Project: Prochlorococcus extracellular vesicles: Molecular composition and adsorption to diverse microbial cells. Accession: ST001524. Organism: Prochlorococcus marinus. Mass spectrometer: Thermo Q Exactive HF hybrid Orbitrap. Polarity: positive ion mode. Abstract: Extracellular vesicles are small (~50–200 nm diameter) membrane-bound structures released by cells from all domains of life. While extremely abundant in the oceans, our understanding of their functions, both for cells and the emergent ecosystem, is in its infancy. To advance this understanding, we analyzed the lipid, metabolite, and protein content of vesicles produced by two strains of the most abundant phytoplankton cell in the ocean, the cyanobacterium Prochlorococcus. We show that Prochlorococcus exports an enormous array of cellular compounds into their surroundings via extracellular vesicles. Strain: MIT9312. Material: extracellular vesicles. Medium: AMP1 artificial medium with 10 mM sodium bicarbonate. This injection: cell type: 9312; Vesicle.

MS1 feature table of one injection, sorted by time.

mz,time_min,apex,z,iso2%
103.076,0.04,5.0e5,-,-
298.082,0.04,5.0e5,-,-
149.096,0.04,4.6e5,-,-
169.122,0.04,4.3e5,-,-
97.102,0.04,3.6e5,-,-
171.138,0.04,3.0e5,-,-
167.106,0.04,2.7e5,-,-
157.122,0.04,2.7e5,-,-
135.044,0.04,2.4e5,-,-
111.117,0.04,2.3e5,-,-
133.065,0.04,2.3e5,-,-
129.127,0.04,2.1e5,-,-
155.143,0.04,2.1e5,-,-
141.127,0.04,2.0e5,-,-
133.068,0.04,1.8e5,-,-
129.055,0.04,1.7e5,-,-
154.131,0.04,1.7e5,-,-
105.034,0.04,1.3e5,-,-
115.039,0.04,1.3e5,-,-
161.060,0.04,8.9e4,-,-
143.106,0.06,5.4e5,-,-
136.022,0.06,5.2e5,-,-
127.112,0.06,5.0e5,-,-
125.060,0.06,4.8e5,-,-
139.075,0.06,4.1e5,-,-
155.107,0.06,3.6e5,-,-
137.096,0.06,3.3e5,-,-
153.091,0.06,3.3e5,-,-
147.102,0.06,2.7e5,-,-
155.070,0.06,1.7e5,-,-
185.154,0.06,1.7e5,-,-
167.143,0.06,1.5e5,-,-
127.039,0.06,1.4e5,-,-
117.070,0.06,1.4e5,-,-
163.148,0.06,1.4e5,-,-
143.070,0.06,1.4e5,-,-
131.070,0.06,1.3e5,-,-
169.086,0.06,1.2e5,-,-
181.086,0.06,1.2e5,-,-
183.102,0.06,1.1e5,-,-
181.159,0.06,9.7e4,-,-
185.117,0.06,8.9e4,-,-
242.085,0.07,5.0e5,-,-
159.011,0.07,3.4e5,-,-
149.060,0.07,3.3e5,-,-
184.042,0.07,3.3e5,-,-
125.023,0.07,3.2e5,-,-
109.029,0.07,2.8e5,-,-
125.006,0.07,2.2e5,-,-
121.028,0.07,2.1e5,-,-
199.180,0.07,1.5e5,-,-
197.104,0.09,5.1e5,-,-
149.082,0.09,3.9e5,-,-
226.053,0.09,3.1e5,-,-
228.105,0.09,2.8e5,-,-
105.045,0.09,2.4e5,-,-
120.056,0.09,2.3e5,-,-
161.082,0.09,2.0e5,-,-
175.112,0.09,2.0e5,-,-
198.185,0.09,1.9e5,-,-
142.000,0.09,1.9e5,-,-
175.054,0.09,1.7e5,-,-
137.082,0.10,5.6e5,-,-
116.071,0.10,4.6e5,-,-
103.051,0.10,4.5e5,-,-
167.093,0.10,4.4e5,-,-
96.056,0.10,3.7e5,-,-
128.107,0.10,3.1e5,-,-
236.074,0.10,2.5e5,-,-
180.160,0.10,2.4e5,-,-
161.117,0.10,2.4e5,-,-
178.108,0.10,2.4e5,-,-
186.185,0.10,1.2e5,-,-
173.082,0.10,6.3e4,-,-
152.082,0.12,5.7e5,-,-
100.051,0.12,5.2e5,-,-
97.040,0.12,5.1e5,-,-
124.051,0.12,4.9e5,-,-
166.097,0.12,3.9e5,-,-
153.077,0.12,3.7e5,-,-
123.055,0.12,3.3e5,-,-
108.056,0.12,3.3e5,-,-
127.050,0.12,3.3e5,-,-
150.103,0.12,3.2e5,-,-
114.055,0.12,2.9e5,-,-
112.076,0.12,2.8e5,-,-
154.061,0.12,2.7e5,-,-
155.081,0.12,2.7e5,-,-
128.071,0.12,2.3e5,-,-
110.060,0.12,2.2e5,-,-
139.050,0.12,1.8e5,-,-
148.087,0.12,1.8e5,-,-
157.097,0.12,1.7e5,-,-
195.088,0.12,1.5e5,-,-
171.076,0.12,9.7e4,-,-
85.051,0.12,9.4e4,-,-
159.076,0.12,9.2e4,-,-
105.066,0.12,6.5e4,-,-
155.101,0.12,4.5e4,-,-
101.108,0.13,5.4e5,-,-
156.113,0.13,4.1e5,-,-
140.118,0.13,4.1e5,-,-
152.118,0.13,4.1e5,-,-
129.102,0.13,4.0e5,-,-
194.997,0.13,2.5e5,-,-
117.103,0.13,2.4e5,-,-
158.129,0.13,2.4e5,-,-
96.045,0.13,2.3e5,-,-
96.081,0.13,1.9e5,-,-
123.092,0.13,1.8e5,-,-
153.102,0.13,1.7e5,-,-
178.986,0.13,1.7e5,-,-
154.134,0.13,1.5e5,-,-
180.113,0.13,1.5e5,-,-
169.097,0.13,1.5e5,-,-
151.087,0.13,1.5e5,-,-
115.123,0.13,1.5e5,-,-
136.076,0.13,1.3e5,-,-
196.108,0.13,1.2e5,-,-
180.124,0.13,1.1e5,-,-
159.113,0.13,1.1e5,-,-
143.118,0.13,1.0e5,-,-
164.118,0.13,9.7e4,-,-
194.128,0.13,9.1e4,-,-
191.129,0.13,8.7e4,-,-
209.103,0.13,8.3e4,-,-
166.134,0.13,7.9e4,-,-
194.140,0.13,6.9e4,-,-
208.119,0.13,6.6e4,-,-
167.081,0.13,6.5e4,-,-
225.135,0.13,5.9e4,-,-
149.071,0.13,5.5e4,-,-
135.092,0.13,5.3e4,-,-
182.104,0.13,5.1e4,-,-
194.092,0.13,4.3e4,-,-
187.098,0.13,4.0e4,-,-
168.113,0.15,5.4e5,-,-
100.087,0.15,3.2e5,-,-
155.129,0.15,2.9e5,-,-
169.108,0.15,2.8e5,-,-
170.129,0.15,2.8e5,-,-
184.108,0.15,2.1e5,-,-
127.098,0.15,1.9e5,-,-
182.129,0.15,1.9e5,-,-
155.118,0.15,1.6e5,-,-
193.108,0.15,1.5e5,-,-
99.067,0.15,1.4e5,-,-
177.113,0.15,1.2e5,-,-
207.124,0.15,1.1e5,-,-
198.124,0.15,1.1e5,-,-
173.140,0.15,1.1e5,-,-
112.062,0.15,1.0e5,-,-
152.071,0.15,1.0e5,-,-
98.097,0.15,7.3e4,-,-
138.055,0.15,7.3e4,-,-
194.104,0.15,7.1e4,-,-
192.124,0.15,6.9e4,-,-
185.092,0.15,6.3e4,-,-
150.091,0.15,5.8e4,-,-
169.133,0.15,4.9e4,-,-
234.135,0.15,4.4e4,-,-
192.113,0.15,4.3e4,-,-
179.118,0.15,4.2e4,-,-
136.062,0.16,3.5e5,-,-
178.098,0.16,7.0e4,-,-
154.072,0.16,5.9e4,-,-
168.088,0.18,5.2e4,-,-
91.051,0.23,8.8e4,-,-
154.061,0.23,6.6e4,-,-
318.112,0.24,4.3e4,-,-
172.153,0.26,5.5e4,-,-
209.201,0.26,3.9e4,-,-
179.064,0.28,8.1e4,-,-
108.081,0.29,2.1e5,-,-
142.119,0.29,1.5e5,-,-
130.065,0.29,8.8e4,-,-
176.093,0.29,5.5e4,-,-
104.107,0.31,3.6e5,-,-
86.097,0.31,8.5e4,-,-
158.096,0.33,1.4e5,-,-
136.112,0.33,7.4e4,-,-
116.107,0.34,2.7e5,-,-
122.097,0.34,1.1e5,-,-
244.002,0.34,1.1e5,-,-
103.131,0.36,9.9e4,-,-
88.113,0.38,2.7e5,-,-
124.041,0.38,5.6e4,-,-
148.112,0.38,4.1e4,-,-
133.076,0.41,5.0e4,-,-
324.077,0.41,4.3e4,-,-
124.041,0.44,4.9e4,-,-
537.166,0.46,6.4e4,-,-
162.103,0.47,4.0e4,-,-
150.128,0.49,6.3e4,-,-
432.280,0.52,4.4e4,-,-
175.108,0.54,4.5e4,-,-
197.128,0.54,4.0e4,-,-
404.032,0.56,5.6e4,-,-
492.324,0.59,4.4e4,-,-
365.207,0.61,4.1e4,-,-
